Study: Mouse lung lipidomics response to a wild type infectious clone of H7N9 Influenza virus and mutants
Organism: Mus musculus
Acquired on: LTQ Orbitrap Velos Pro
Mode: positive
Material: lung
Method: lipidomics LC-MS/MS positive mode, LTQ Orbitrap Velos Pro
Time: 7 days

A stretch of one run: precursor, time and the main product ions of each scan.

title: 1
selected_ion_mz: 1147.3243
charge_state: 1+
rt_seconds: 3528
mz: [267.0674,281.1150,282.2014,341.1086,355.0692,356.1188,357.0592,371.1338,373.1403,429.0789,430.0809,431.1788,445.2359,446.1790,503.1941,504.2438,505.2004,1112.2618,1113.3032]
intensity: [5,8,3,7,22,11,8,3,3,23,13,16,5,4,7,9,6,21,100]

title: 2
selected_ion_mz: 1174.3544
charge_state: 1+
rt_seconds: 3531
mz: [250.9819,267.0758,268.0444,280.9760,282.0667,285.8487,324.9660,327.0155,339.1013,340.9646,355.0746,356.0545,369.0621,371.0514,372.2071,415.1201,416.1755,429.1668,430.1076,445.1245,446.1382,503.1422,504.1818,519.3250,520.2312,577.0951,578.2139,611.9812,630.7590,652.2567,668.2023,683.1261,816.2905,838.6842,1112.1934]
intensity: [7,13,5,13,9,4,7,16,5,37,52,40,3,18,8,4,5,100,62,11,19,42,40,10,7,16,7,5,3,10,4,5,3,4,40]

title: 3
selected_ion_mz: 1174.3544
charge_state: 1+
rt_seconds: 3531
mz: [266.9102,281.0402,325.0558,326.9005,340.9907,355.0499,371.1324,429.0714,445.1433,503.1817,519.2047,577.2222,651.1877,1111.2994]
intensity: [12,26,7,5,26,80,25,100,18,41,8,5,6,29]

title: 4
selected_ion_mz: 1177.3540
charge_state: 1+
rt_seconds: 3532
mz: [267.0441,268.0299,269.0784,281.1045,282.0986,283.0072,325.8174,341.0516,341.9867,343.0006,355.0881,356.1875,357.1633,358.0596,370.0916,371.1490,372.1324,373.1243,429.1914,430.1553,431.0691,432.1307,447.2101,503.2063,504.2629,505.2000,506.1199,520.2285,577.1328,579.2645,580.2047,654.0205,793.4132,892.2966,1098.0116,1114.3762]
intensity: [12,9,10,37,13,10,15,10,17,19,70,52,74,16,9,26,16,25,72,100,66,36,17,12,28,11,23,8,10,8,15,12,11,16,16,63]

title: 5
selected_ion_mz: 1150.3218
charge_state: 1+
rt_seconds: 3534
mz: [267.0821,281.0172,282.1473,341.0699,343.0898,355.1729,356.1281,357.1812,358.0950,359.2293,371.1400,373.1700,429.1678,430.1733,431.1988,432.0823,432.9912,446.2768,503.2490,504.1277,505.3044,507.2141,580.3113,893.3589,1099.2144,1113.5702,1114.6019,1115.3385]
intensity: [4,3,7,8,5,21,12,9,8,5,6,6,9,12,24,8,4,3,6,4,6,7,4,4,7,6,22,100]

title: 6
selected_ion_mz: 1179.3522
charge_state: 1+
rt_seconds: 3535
mz: [250.9744,281.1175,282.1458,325.0910,327.1996,340.9329,343.1189,344.1302,355.1588,356.1508,357.1493,358.0876,359.1139,360.1216,373.2260,429.1097,430.2910,431.1911,432.2192,433.1942,445.5262,447.1946,448.1887,450.1766,503.3026,504.1330,505.4425,506.4240,522.2413,575.5051,580.2277,698.2992,934.6490,1115.2550,1116.2686,1164.5601]
intensity: [17,27,51,25,34,25,29,22,45,41,34,28,29,16,76,84,99,72,61,16,21,29,15,24,30,18,35,50,19,16,15,15,18,39,100,18]

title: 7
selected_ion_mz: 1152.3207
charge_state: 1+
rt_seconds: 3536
mz: [128.0307,306.7889,335.3871,362.4094,367.8079,629.2359,654.9741,814.4442,878.2437,1040.3052,1110.5782]
intensity: [100,55,57,58,63,51,63,55,71,62,66]

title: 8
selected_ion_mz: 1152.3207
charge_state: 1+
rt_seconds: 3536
mz: [282.1053,283.0455,284.1017,341.0826,343.0890,355.1083,356.1475,357.1386,358.0773,373.1777,429.0132,430.1912,431.1344,432.0840,433.1235,447.2496,505.0915,506.1441,508.0700,1100.8458,1101.4927,1115.4675,1116.5868,1117.3242]
intensity: [4,3,4,4,4,8,6,12,10,4,4,8,16,10,6,5,3,5,3,5,5,7,37,100]

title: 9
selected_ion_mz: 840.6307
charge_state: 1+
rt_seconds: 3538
mz: [184.0195,184.9777,186.0481,655.6603,840.6292]
intensity: [68,19,4,100,5]

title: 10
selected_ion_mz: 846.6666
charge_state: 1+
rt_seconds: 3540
mz: [184.0615,562.3875,605.5444,661.7899,705.6305,786.7280,787.7140,788.7113,803.6924,828.7103]
intensity: [13,4,3,23,100,6,35,14,11,7]

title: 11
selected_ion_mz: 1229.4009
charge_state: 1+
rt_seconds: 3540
mz: [350.1785,466.4772,481.5152,496.5203,734.6224,776.4926,789.6934,888.8301,994.9880,1097.0527,1123.1447,1154.4597,1168.5117,1201.4432,1210.7400]
intensity: [82,51,64,51,31,35,100,99,34,57,60,24,58,51,96]

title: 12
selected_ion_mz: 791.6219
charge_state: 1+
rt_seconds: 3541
mz: [124.9997,184.0730,185.0767,186.0774]
intensity: [7,100,30,21]

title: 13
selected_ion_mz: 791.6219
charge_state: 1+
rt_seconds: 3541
mz: [184.0255,184.9839,185.9792,186.9102,649.4426,650.5363,732.6746,747.4470,748.5806,791.6210]
intensity: [100,40,24,4,4,16,4,4,16,9]

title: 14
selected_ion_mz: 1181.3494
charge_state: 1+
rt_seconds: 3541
mz: [269.0609,282.2065,283.1491,327.1093,342.1181,343.0643,345.1548,355.1737,356.1079,357.1049,357.9967,359.0478,360.1877,372.9929,373.8654,375.0462,418.0906,429.1278,430.3018,431.2355,432.1967,433.2138,445.0567,449.2380,505.2435,507.0142,523.3526,524.2424,583.2590,658.1497,799.6326,892.3291,1037.9755,1102.4325,1117.0486,1118.2708]
intensity: [17,22,18,45,18,30,18,54,56,37,100,30,19,21,37,20,17,24,28,38,69,81,18,36,42,19,20,24,27,26,19,20,19,34,26,71]

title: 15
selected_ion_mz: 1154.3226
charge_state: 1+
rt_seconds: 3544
mz: [1119.3049]
intensity: [100]

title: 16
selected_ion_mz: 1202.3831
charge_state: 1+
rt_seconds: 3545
mz: [296.2196,306.2784,355.0730,430.3214,503.1820,525.0712,571.3893,622.7350,666.6361,722.6370,762.6984,768.8313,774.1643,782.5037,784.9316,790.9237,809.6720,810.6353,834.8284,840.7821,911.7682,912.7190,930.3953,948.3679,997.8665,1013.2155,1026.7329,1059.8513,1074.8224,1075.9390,1092.2183,1139.9811,1168.0485,1185.2479,1186.1173,1198.8568]
intensity: [18,35,24,35,20,29,15,17,17,46,35,30,29,22,37,21,34,65,26,18,20,16,15,42,44,35,16,30,52,25,50,22,46,51,32,100]

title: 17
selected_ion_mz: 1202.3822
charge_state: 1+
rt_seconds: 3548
mz: [327.1671,341.2056,429.0703,430.3735,496.5189,753.5546,762.7577,784.7175,788.6985,790.6724,792.5948,808.1688,810.7905,820.7308,829.6541,833.7617,865.2943,887.3096,888.0665,899.0847,997.9082,1015.9222,1030.2289,1033.7583,1040.8365,1060.1045,1060.7340,1073.5239,1074.9115,1102.9457,1108.1893,1139.3923,1143.0703,1144.3203,1184.3507,1185.3273]
intensity: [25,22,33,33,29,25,50,65,25,23,27,100,83,82,25,25,25,30,72,22,47,30,35,36,43,97,37,25,30,25,37,30,63,62,79,47]

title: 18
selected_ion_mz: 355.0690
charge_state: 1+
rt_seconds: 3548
mz: [103.0523,175.0302,266.9503,284.9444,337.2090,338.8516]
intensity: [23,17,100,6,8,6]

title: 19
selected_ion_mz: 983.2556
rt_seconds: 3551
mz: [266.9711,268.0594,281.0204,282.0668,297.0475,299.0557,324.8807,325.9600,341.0536,342.0923,355.1076,356.0705,356.9901,371.1509,372.1455,429.0444,430.1584,431.2930,445.1836,446.2666,503.1755,504.2241,519.1650,520.2744,596.0064,604.6040,638.6377,701.6796,726.9802,765.7181,786.5133,800.6763,842.5751,909.7975,952.1388,965.5629]
intensity: [41,14,42,16,18,10,9,10,37,26,84,49,8,78,39,41,32,7,100,33,25,8,8,7,13,6,10,7,9,8,10,8,12,7,6,22]

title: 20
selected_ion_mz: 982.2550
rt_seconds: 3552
mz: [222.9507,224.9594,248.9731,251.0497,265.2270,267.0472,281.0349,282.2516,297.0961,325.1375,341.0902,342.0212,355.0553,355.9609,357.0640,371.0727,373.2816,429.0844,445.1712,503.2016,504.0185,505.0952,519.1314,593.1062,595.0919,639.6151,656.7702,657.7545,658.5687,703.5674,725.9014,819.7224,923.5625,963.8336,964.7625,982.2444]
intensity: [5,4,7,12,3,43,62,3,11,7,47,5,81,8,4,100,4,63,95,31,7,13,29,12,4,9,7,12,5,4,4,4,7,4,17,28]

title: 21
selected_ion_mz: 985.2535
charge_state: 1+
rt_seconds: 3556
mz: [251.0308,268.9269,281.0584,282.0662,283.0038,325.0894,341.1154,342.0066,343.0182,343.8820,355.1041,356.1218,357.0515,358.0538,371.0901,372.1286,373.1959,374.1050,429.1373,430.1290,431.1694,445.1598,446.1599,447.1449,448.1831,504.2477,505.1328,519.2777,520.2141,521.1718,522.0353,812.5724,925.9126,926.7351,966.8087,967.8596]
intensity: [25,29,94,41,36,24,31,49,48,28,81,92,73,36,100,96,28,47,37,71,30,80,86,44,41,27,38,25,20,34,29,38,21,22,82,47]

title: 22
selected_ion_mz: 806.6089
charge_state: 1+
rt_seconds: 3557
mz: [184.0488,390.3162,417.3981,418.3745,665.6696,747.5968,788.6954]
intensity: [8,100,45,5,15,3,17]

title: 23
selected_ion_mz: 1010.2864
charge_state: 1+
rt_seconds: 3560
mz: [341.0710,355.1083,371.1439,383.2661,427.2731,428.4951,429.1946,430.2287,442.3455,445.1362,638.2910,639.2114,641.3081,703.7180,704.6112,705.6884,713.2142,725.4744,729.9493,742.7904,762.9779,767.6556,803.4384,848.7316,855.6631,869.0868,906.9452,919.7732,921.9451,934.7424,950.8181,951.5669,974.9148,991.9227,992.6792,993.4310]
intensity: [30,40,47,30,31,39,100,26,57,74,41,40,24,73,49,30,30,30,47,37,34,31,89,33,28,29,41,25,24,28,32,32,94,45,76,31]

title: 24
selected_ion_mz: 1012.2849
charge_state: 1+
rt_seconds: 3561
mz: [281.1306,341.0527,355.2405,371.1531,387.2551,429.1912,445.1234,503.1599,652.7386,796.6372,837.8590,839.3534,899.6128,900.7543,914.4698,952.6364,955.6476,956.6046,963.2231,977.3126,994.0468,994.9592,1003.4044]
intensity: [3,3,4,11,10,12,4,10,5,7,4,4,8,12,6,4,38,100,17,6,8,19,4]

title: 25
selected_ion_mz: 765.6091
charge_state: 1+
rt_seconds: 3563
mz: [184.0731,185.0767,186.0775,187.0812]
intensity: [100,33,25,3]

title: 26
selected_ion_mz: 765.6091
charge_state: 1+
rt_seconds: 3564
mz: [184.0248,184.9922,185.9889,186.9996,624.6392,722.6315]
intensity: [100,43,23,4,7,4]

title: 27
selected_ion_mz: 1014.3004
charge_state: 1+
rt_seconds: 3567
mz: [264.9918,281.0643,282.0686,283.1089,327.0150,341.0926,355.1152,355.9483,357.2886,371.0714,429.2340,430.1661,431.1132,447.2252,503.2097,504.1395,505.1918,731.8990,963.6268,965.2410,965.9998,978.3438,979.3671,980.6290]
intensity: [5,14,5,6,8,6,18,11,6,5,29,9,21,5,22,22,47,4,11,100,4,5,22,7]

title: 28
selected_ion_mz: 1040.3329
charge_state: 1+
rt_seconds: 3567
mz: [264.9916,267.0498,281.0778,325.1725,341.0823,355.0732,371.0190,415.1735,429.0864,431.0518,445.1705,502.2083,503.0953,519.1661,651.1544,725.0804,741.0193,962.7162,963.3463,977.3492,1022.2344]
intensity: [6,8,37,6,21,70,22,3,100,4,18,8,91,8,4,5,4,8,34,19,9]

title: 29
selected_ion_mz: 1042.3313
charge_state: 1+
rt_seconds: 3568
mz: [251.2993,268.1321,281.0536,282.1727,283.0474,300.9907,341.0477,342.0441,343.1039,355.0473,356.0898,357.0840,371.1473,372.0882,373.0597,429.1096,430.1697,431.1484,445.1279,446.0478,447.1240,447.8204,503.2523,504.1654,505.2123,727.3185,771.5634,807.5638,949.4794,963.4562,965.3263,978.7411,979.4375,980.6434,1024.1099,1024.9962]
intensity: [8,6,40,21,8,12,17,15,7,69,30,36,22,10,13,100,58,84,8,8,16,7,64,49,54,6,5,6,5,11,89,17,50,9,9,5]

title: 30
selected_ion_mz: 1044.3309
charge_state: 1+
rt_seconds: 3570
mz: [251.1422,252.9353,265.2598,281.0962,282.0471,283.1320,330.1866,340.9872,343.0564,344.1021,345.0161,355.1163,356.0644,357.1011,371.2343,373.1234,429.1380,430.2001,431.0792,432.0615,433.1333,447.1745,503.1517,504.1546,505.1501,506.0717,507.0542,523.5377,729.4005,741.3881,792.5469,966.7100,967.3921,980.6523,981.4664,1002.8521]
intensity: [10,9,18,17,11,27,8,32,19,22,8,15,58,18,9,28,51,28,100,47,15,15,31,11,53,18,23,26,8,9,8,39,96,11,26,13]

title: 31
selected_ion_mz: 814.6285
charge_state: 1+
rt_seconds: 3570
mz: [184.0437,184.9393,186.0076,629.6436,754.6470,795.7896,796.8359]
intensity: [100,12,5,21,5,6,4]

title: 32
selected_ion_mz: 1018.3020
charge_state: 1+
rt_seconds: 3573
mz: [505.1373,969.3358,983.4211]
intensity: [41,100,37]

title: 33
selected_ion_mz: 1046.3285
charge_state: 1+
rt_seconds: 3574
mz: [249.9236,267.0717,281.1624,283.0527,284.0519,341.1980,342.1501,358.1588,359.0918,375.2906,420.2679,429.2526,430.1946,431.1796,432.1375,433.1571,448.0732,503.2734,505.0087,506.1281,507.2442,508.4023,509.1674,566.9324,654.2426,745.4058,788.6575,838.1227,953.3147,966.2477,967.8263,968.5663,969.5916,973.9043,983.1782,1028.7245]
intensity: [18,39,26,23,18,20,18,29,22,18,35,45,65,100,36,59,55,29,36,20,65,38,26,23,26,25,40,20,51,20,57,32,68,26,67,22]

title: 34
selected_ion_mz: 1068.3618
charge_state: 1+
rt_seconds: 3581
mz: [313.8362,411.9669,434.3536,505.3631,579.3422,602.6377,637.1576,648.5114,685.5171,689.4301,692.4443,741.6227,742.3973,784.0253,787.7131,825.5243,828.8661,839.8442,853.6111,873.6985,875.3057,903.5875,910.7837,963.7079,965.7190,1005.3491,1008.3434,1009.0740,1009.9884,1010.9874,1032.9301,1036.3743,1040.4558,1050.0289,1050.9783,1051.7438]
intensity: [15,15,24,11,29,22,37,13,12,17,18,10,15,22,18,11,14,16,10,15,12,14,15,16,18,15,16,36,25,11,13,22,11,100,94,20]

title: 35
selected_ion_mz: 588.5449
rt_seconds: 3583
mz: [262.2678,263.0233,280.2878,313.3246,314.2787,315.2965,553.5757,558.6026,570.6486,571.6426]
intensity: [66,4,8,24,37,31,72,11,100,50]

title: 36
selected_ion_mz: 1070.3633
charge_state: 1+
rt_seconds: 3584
mz: [267.0352,281.0938,355.2708,451.1923,503.2901,574.6356,654.0438,659.9656,681.4156,685.7095,700.4423,711.3319,718.1877,727.6573,741.7885,742.9523,744.6661,753.6306,758.3112,765.6931,787.5359,802.7546,810.7605,861.2347,867.9351,978.9794,1010.2563,1011.1149,1014.6592,1026.1091,1031.3259,1034.0873,1039.9924,1052.2910,1053.1205,1053.9432]
intensity: [26,21,33,18,18,31,19,24,24,18,42,20,35,24,29,25,24,25,24,41,25,24,31,34,31,21,70,29,17,43,20,54,30,100,53,17]

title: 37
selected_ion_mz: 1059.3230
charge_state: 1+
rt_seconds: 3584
mz: [226.1222,266.9456,426.2768,429.4371,434.4302,435.3430,458.2927,459.3383,483.5173,506.2686,522.7301,577.5389,623.7078,632.5079,638.6206,654.7043,670.8793,721.4906,731.6870,772.9531,788.8593,795.6625,801.3055,825.5444,878.9814,880.0413,954.0012,956.9753,964.4056,995.9080,999.2747,1000.0497,1040.7985,1041.5807,1042.4899,1059.3284]
intensity: [14,18,33,27,11,28,13,20,29,15,14,24,17,32,17,11,26,22,11,17,16,10,10,14,22,29,12,14,15,11,65,10,45,14,11,100]

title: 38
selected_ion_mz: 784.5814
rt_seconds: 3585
mz: [184.0288,601.5786,643.6596,724.8350,725.5717,726.3759]
intensity: [7,14,9,18,100,4]

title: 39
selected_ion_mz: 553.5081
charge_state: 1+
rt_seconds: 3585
mz: [123.0568,124.0707,125.1091,137.0775,138.0839,151.0894,152.0910,165.1154,221.1870,222.1775,239.1962,240.2025,241.2144,553.5112]
intensity: [7,4,3,5,3,4,2,3,6,6,61,54,6,100]

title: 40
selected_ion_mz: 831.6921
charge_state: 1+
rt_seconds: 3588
mz: [184.0071,385.2942,386.3075,446.3896,447.3888,690.6677,771.6228,772.6106,787.7394,812.6888,813.6973]
intensity: [100,13,12,66,54,5,4,6,4,4,25]
